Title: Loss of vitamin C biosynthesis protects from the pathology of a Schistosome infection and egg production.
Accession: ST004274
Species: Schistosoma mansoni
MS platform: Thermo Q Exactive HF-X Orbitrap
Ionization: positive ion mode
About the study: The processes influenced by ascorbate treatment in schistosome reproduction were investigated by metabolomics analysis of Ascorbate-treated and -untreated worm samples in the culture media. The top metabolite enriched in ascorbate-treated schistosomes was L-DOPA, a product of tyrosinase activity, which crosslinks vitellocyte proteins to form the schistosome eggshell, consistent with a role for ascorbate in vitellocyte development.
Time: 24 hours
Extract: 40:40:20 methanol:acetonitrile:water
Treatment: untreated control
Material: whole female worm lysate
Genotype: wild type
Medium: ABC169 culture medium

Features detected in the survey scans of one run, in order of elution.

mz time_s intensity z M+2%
313.142 379 2.7e5 - -
187.126 379 2.3e5 - -
172.152 379 1.8e5 - -
80.335 379 1.4e5 - -
118.088 381 2.4e6 - -
515.159 381 1.7e6 1 -
521.166 381 7.6e5 - -
279.058 381 7.2e5 - -
114.055 381 5.3e5 - -
242.104 381 4.8e5 - -
775.238 381 3.3e5 - -
136.021 381 1.9e5 - -
239.116 382 8.8e5 - -
239.039 382 8.5e5 - -
454.301 382 6.5e5 - -
199.180 382 5.2e5 - -
402.178 382 2.8e5 - -
185.092 382 2.5e5 - -
543.148 382 2.5e5 - -
239.080 383 2.8e5 - -
72.081 384 1.0e6 - -
975.382 384 6.2e5 - -
479.199 384 5.8e5 - -
715.300 384 2.9e5 - -
178.122 385 1.4e6 - -
184.169 385 6.2e5 - -
241.153 385 4.8e5 - -
282.118 385 4.8e5 - -
79.989 385 4.3e5 - -
260.196 385 2.4e5 - -
216.122 385 1.6e5 - -
133.105 385 1.5e5 - -
77.877 385 1.1e5 - -
116.068 386 2.1e6 - -
118.098 386 1.2e6 - -
302.113 386 6.3e5 - -
240.104 386 3.2e5 - -
102.127 386 2.7e5 - -
450.192 386 2.5e5 - -
109.076 386 2.1e5 - -
94.045 387 1.9e5 - -
239.076 387 1.5e5 - -
539.118 387 1.4e5 - -
737.283 389 2.0e6 1 13
759.264 389 8.4e5 1 -
753.251 389 4.1e5 - -
976.383 389 2.8e5 - -
239.121 389 2.7e5 - -
517.155 389 2.2e5 - -
518.177 389 1.3e5 - -
235.165 390 1.6e6 - -
420.177 390 2.6e5 - -
300.472 390 1.2e5 - -
90.091 391 1.6e6 - -
239.083 391 5.1e5 - -
115.123 391 5.0e5 - -
116.106 391 4.8e5 - -
239.125 391 4.6e5 - -
123.116 391 3.2e5 - -
463.145 391 2.7e5 - -
101.071 391 1.9e5 - -
81.045 391 1.7e5 - -
262.085 391 1.6e5 - -
115.742 391 1.5e5 - -
306.158 391 1.5e5 - -
101.107 391 1.4e5 - -
110.060 391 1.2e5 - -
117.749 391 1.2e5 - -
113.107 392 1.2e6 - -
170.128 392 8.7e5 - -
188.074 392 3.5e5 - -
309.137 392 2.6e5 - -
167.048 392 2.2e5 - -
91.054 393 9.8e5 - -
111.091 393 3.6e5 - -
315.017 393 1.8e5 - -
318.078 393 1.7e5 - -
214.090 393 1.3e5 - -
116.083 393 9.7e4 - -
115.086 394 1.6e5 - -
149.071 394 8.2e4 - -
206.991 395 1.9e5 - -
113.071 395 1.8e5 - -
139.017 395 1.1e5 - -
310.175 395 1.1e5 - -
85.028 395 9.8e4 - -
105.070 395 7.5e4 - -
176.139 397 1.9e6 - -
95.060 397 1.0e6 - -
79.990 397 6.2e5 - -
97.076 397 4.9e5 - -
112.087 397 4.7e5 - -
222.054 397 3.8e5 - -
194.117 397 3.3e5 - -
105.042 397 3.1e5 - -
80.948 397 3.1e5 - -
124.087 397 3.0e5 - -
206.077 397 2.8e5 - -
199.001 397 2.1e5 - -
208.990 397 1.5e5 - -
106.086 397 1.1e5 - -
128.107 397 6.8e4 - -
167.081 397 6.0e4 - -
204.994 398 3.9e5 - -
104.992 398 3.5e5 - -
102.091 398 3.5e5 - -
182.076 398 3.3e5 - -
160.133 398 2.3e5 - -
82.945 398 1.4e5 - -
198.010 398 1.1e5 - -
184.085 398 1.0e5 - -
195.031 398 9.7e4 - -
129.102 398 9.6e4 - -
148.047 398 8.7e4 - -
246.206 398 8.6e4 - -
169.133 398 8.3e4 - -
208.169 398 7.3e4 - -
140.068 400 1.3e6 - -
119.049 400 1.1e6 - -
120.080 400 9.4e5 - -
116.068 400 6.5e5 - -
116.093 400 5.3e5 - -
156.042 400 3.8e5 - -
257.146 400 2.5e5 - -
185.091 400 1.4e5 - -
98.060 400 1.3e5 - -
187.127 400 1.1e5 - -
220.117 400 6.1e4 - -
111.044 400 5.2e4 - -
147.044 401 1.2e6 - -
182.085 401 3.4e5 - -
182.128 401 2.3e5 - -
182.034 401 1.4e5 - -
173.091 401 1.4e5 - -
117.102 401 9.7e4 - -
305.097 401 8.0e4 - -
158.081 401 6.9e4 - -
546.398 401 6.1e4 - -
772.272 401 5.5e4 - -
145.097 401 5.4e4 - -
226.044 402 3.1e5 - -
140.001 402 2.4e5 - -
419.314 402 1.2e5 - -
172.152 402 1.1e5 - -
295.102 402 1.1e5 - -
699.253 402 8.4e4 - -
109.064 402 7.3e4 - -
119.049 403 2.1e6 1 -
118.065 403 4.8e5 - -
166.052 403 2.0e5 - -
144.101 403 1.9e5 - -
199.038 403 1.5e5 - -
112.895 403 1.5e5 - -
242.018 403 1.4e5 - -
228.097 403 1.3e5 - -
194.128 403 1.1e5 - -
164.070 403 9.9e4 - -
121.084 403 8.6e4 - -
161.092 403 6.8e4 - -
194.081 403 5.7e4 - -
185.021 403 5.6e4 - -
181.097 403 4.2e4 - -
390.136 403 4.1e4 - -
95.049 405 7.7e5 - -
139.050 405 7.0e5 - -
244.094 405 3.9e5 - -
96.922 405 2.9e5 - -
274.186 405 2.6e5 - -
121.064 405 2.6e5 - -
227.113 405 2.2e5 - -
260.196 405 1.9e5 - -
103.054 405 1.7e5 - -
230.139 405 1.2e5 - -
186.123 405 1.1e5 - -
183.078 405 1.1e5 - -
98.919 405 9.9e4 - -
107.049 405 9.2e4 - -
137.059 405 8.1e4 - -
171.076 405 7.0e4 - -
178.086 405 6.8e4 - -
278.122 405 6.4e4 - -
137.070 405 6.3e4 - -
114.892 405 6.1e4 - -
132.121 405 4.8e4 - -
227.102 405 3.6e4 - -
95.060 406 1.6e6 - -
244.129 406 1.0e6 1 -
105.042 406 2.8e5 - -
266.076 406 1.4e5 - -
203.102 406 1.2e5 - -
94.065 406 8.4e4 - -
134.060 406 5.1e4 - -
456.205 406 5.0e4 - -
119.083 407 2.2e5 - -
177.142 407 9.1e4 - -
130.158 407 6.0e4 - -
156.076 407 5.5e4 - -
77.841 407 4.6e4 - -
118.096 408 2.0e5 - -
447.116 409 1.5e5 - -
185.092 409 1.1e5 - -
147.076 410 1.8e5 - -
248.058 410 1.1e5 - -
150.058 411 1.2e6 - -
118.084 411 1.2e6 - -
170.092 411 6.8e5 - -
499.185 411 2.2e5 - -
119.092 411 1.3e5 - -
117.067 411 1.2e5 - -
372.100 411 1.0e5 - -
279.093 411 9.7e4 - -
112.050 411 9.6e4 - -
82.065 411 8.0e4 - -
373.096 411 6.1e4 - -
134.081 411 5.1e4 - -
248.123 413 1.4e5 - -
89.071 413 1.0e5 - -
385.152 413 9.1e4 - -
149.071 413 5.9e4 - -
235.164 414 8.2e5 - -
118.109 414 5.6e5 - -
118.093 414 2.6e5 - -
118.062 415 9.4e5 - -
378.131 415 7.4e5 1 -
81.045 415 3.1e5 - -
213.122 415 2.6e5 - -
218.113 415 2.5e5 - -
97.039 415 1.9e5 - -
247.166 415 1.5e5 - -
256.068 415 1.4e5 - -
546.399 415 1.1e5 - -
406.130 415 1.1e5 - -
77.864 415 7.2e4 - -
127.050 416 1.2e6 - -
207.097 416 2.6e5 - -
176.091 416 1.2e5 - -
354.024 416 9.4e4 - -
230.113 417 8.2e5 - -
116.094 417 2.1e5 - -
104.989 417 1.5e5 - -
104.992 417 1.2e5 - -
686.095 417 9.6e4 - -
112.075 417 9.4e4 - -
175.107 418 5.0e5 - -
205.067 418 4.3e5 - -
177.086 418 3.3e5 - -
344.090 418 1.8e5 - -
197.089 418 1.8e5 - -
71.068 418 1.8e5 - -
130.086 418 1.8e5 - -
144.982 418 1.6e5 - -
105.042 418 1.6e5 - -
159.076 418 1.3e5 - -
257.123 418 1.3e5 - -
103.815 418 1.1e5 - -
95.085 418 6.8e4 - -
89.079 418 6.2e4 - -
261.087 419 2.4e6 - -
277.061 419 2.3e6 1 7
194.102 419 5.0e5 - -
241.101 419 4.0e5 - -
429.086 419 3.1e5 - -
283.069 419 2.9e5 - -
338.181 419 2.3e5 - -
140.068 421 5.3e5 - -
354.168 421 3.9e5 - -
235.166 421 1.8e5 - -
174.032 421 6.1e4 - -
220.118 421 5.8e4 - -
204.008 422 3.7e5 - -
234.108 422 1.6e5 - -
257.147 422 1.4e5 - -
188.034 424 5.8e5 - -
149.026 424 3.1e5 - -
124.039 424 1.5e5 - -
185.092 424 1.3e5 - -
263.083 424 1.2e5 - -
116.079 424 1.1e5 - -
70.066 426 5.1e5 - -
104.087 427 2.8e6 - -
106.111 427 4.3e5 - -
261.144 430 1.2e6 - -
203.052 430 8.2e5 - -
105.104 430 7.1e5 - -
407.074 430 3.5e5 - -
786.161 430 3.3e5 - -
136.021 430 2.1e5 - -
223.063 430 1.8e5 - -
122.081 431 2.0e6 - -
250.050 431 2.0e6 - -
258.189 431 1.1e6 - -
246.180 431 7.4e5 - -
148.114 431 4.9e5 - -
280.181 431 2.5e5 - -
292.155 431 2.5e5 - -
103.236 431 2.4e5 - -
344.180 431 2.3e5 - -
236.992 432 6.1e5 - -
132.048 432 5.7e5 - -
252.143 432 5.0e5 - -
103.828 432 3.3e5 - -
104.387 432 2.8e5 - -
104.989 432 2.1e5 - -
111.055 432 2.1e5 - -
234.076 433 1.2e6 - -
171.112 433 5.3e5 - -
485.117 433 3.5e5 - -
195.087 433 2.2e5 - -
280.099 434 9.3e5 - -
338.049 434 4.0e5 - -
468.139 435 1.6e6 - -
86.060 435 1.3e6 - -
83.061 435 3.6e5 - -
134.081 435 2.1e5 - -
247.128 437 1.2e6 - -
104.115 437 8.2e5 - -
259.204 437 5.5e5 - -
595.151 437 5.4e5 - -
467.143 437 5.1e5 - -
483.117 437 4.5e5 - -
258.096 438 1.7e6 - -
507.152 438 5.8e5 - -
260.171 438 4.3e5 - -
258.129 439 1.1e6 - -
70.022 439 3.0e5 - -
526.195 440 2.6e6 2 -
491.178 440 1.2e6 - -
132.073 440 9.7e5 - -
132.105 440 9.0e5 - -
397.645 440 8.8e5 - -
545.178 440 7.7e5 - -
254.722 440 6.4e5 - -
132.081 440 5.7e5 - -
725.241 440 5.4e5 - -
132.085 440 4.1e5 - -
80.049 440 3.0e5 - -
132.068 440 2.7e5 - -
794.295 441 2.6e6 1 -
86.096 441 2.3e6 - -
523.197 441 6.5e5 - -
280.179 441 5.7e5 - -
344.090 441 4.6e5 - -
70.022 441 4.2e5 - -
77.817 441 3.8e5 - -
469.196 441 3.5e5 - -
116.107 441 3.1e5 - -
77.874 441 2.8e5 - -
389.178 442 1.4e6 - -
132.073 442 1.3e6 - -
280.083 442 1.1e6 - -
575.127 442 7.3e5 - -
166.026 442 4.9e5 - -
300.469 442 4.2e5 - -
98.984 443 1.2e6 - -
225.382 443 1.0e6 - -
284.106 443 8.8e5 - -
261.565 443 6.3e5 - -
256.973 443 5.1e5 - -
140.010 443 4.8e5 - -
300.471 443 4.7e5 - -
247.166 443 3.1e5 - -
77.806 443 2.6e5 - -
258.133 444 1.5e6 - -
131.081 444 1.3e6 - -
257.021 444 8.7e5 - -
259.206 444 8.1e5 - -
198.097 444 5.6e5 - -
280.004 444 4.8e5 - -
114.055 444 4.4e5 - -
467.143 444 4.1e5 - -
299.066 444 3.9e5 - -
537.514 444 3.7e5 - -
230.095 444 3.6e5 - -
81.045 444 3.0e5 - -
199.180 444 2.9e5 - -
77.863 444 2.4e5 - -
484.113 446 1.6e6 - -
149.023 446 6.2e5 - -
144.065 446 4.0e5 - -
469.143 446 3.6e5 - -
240.099 446 3.2e5 - -
180.086 446 3.1e5 - -
100.075 446 2.6e5 - -
258.035 447 2.8e6 - -
362.083 447 2.0e6 - -
446.158 447 1.8e6 1 -
104.127 447 1.0e6 - -
230.078 447 7.3e5 - -
445.161 447 6.2e5 - -
483.117 447 5.8e5 - -
120.090 447 5.3e5 - -
195.087 447 3.8e5 - -
156.076 448 1.1e6 - -
361.086 448 7.3e5 - -
391.100 448 6.4e5 - -
91.052 448 5.8e5 - -
123.055 449 2.4e6 - -
250.050 449 1.9e6 - -
147.072 449 1.6e6 - -
407.074 449 6.9e5 - -
